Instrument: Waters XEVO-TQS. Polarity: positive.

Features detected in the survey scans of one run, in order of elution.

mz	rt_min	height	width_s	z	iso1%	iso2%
402.227	13.95	1.6e7	171	-	-	-
460.608	13.95	1.6e7	34	-	-	-
402.291	13.95	1.5e7	22	-	-	-
334.756	13.99	1.5e7	13	-	-	-
761.067	14.01	1.3e7	11	-	-	-
760.939	14.04	1.3e7	10	-	-	-
326.177	14.06	1.4e7	17	-	-	-
268.434	14.06	1.4e7	12	-	-	-
326.113	14.08	1.3e7	28	-	-	-
267.986	14.11	1.6e7	37	-	-	-
402.483	14.13	1.4e7	19	-	-	-
402.035	14.13	1.3e7	7	-	-	-
349.031	14.13	1.2e7	12	-	-	-
157.807	14.15	1.4e7	7	-	-	-
268.242	14.18	1.6e7	77	-	-	-
570.003	14.20	1.4e7	14	-	-	-
760.555	14.22	1.5e7	28	-	-	-
349.223	14.23	1.4e7	8	-	-	-
158.191	14.25	1.5e7	4	-	-	-
157.999	14.25	1.5e7	14	-	-	-
158.127	14.25	1.5e7	14	-	-	-
268.050	14.25	1.4e7	6	-	-	-
612.441	14.27	1.3e7	13	-	-	-
760.683	14.27	1.2e7	5	-	-	-
686.691	14.29	1.5e7	23	-	-	-
154.606	14.30	1.7e7	67	-	-	-
402.355	14.30	1.6e7	83	-	-	-
401.907	14.30	1.3e7	8	-	-	-
488.581	14.32	1.3e7	16	-	-	-
154.542	14.36	1.4e7	7	-	-	-
402.483	14.38	1.4e7	16	-	-	-
757.355	14.38	1.4e7	36	-	-	-
362.794	14.38	1.4e7	11	-	-	-
402.035	14.38	1.3e7	17	-	-	-
267.858	14.38	1.2e7	19	-	-	-
239.754	14.39	1.5e7	25	-	-	-
760.683	14.41	1.4e7	26	-	-	-
516.746	14.43	1.5e7	17	-	-	-
761.003	14.43	1.2e7	8	-	-	-
686.947	14.48	1.4e7	14	-	-	-
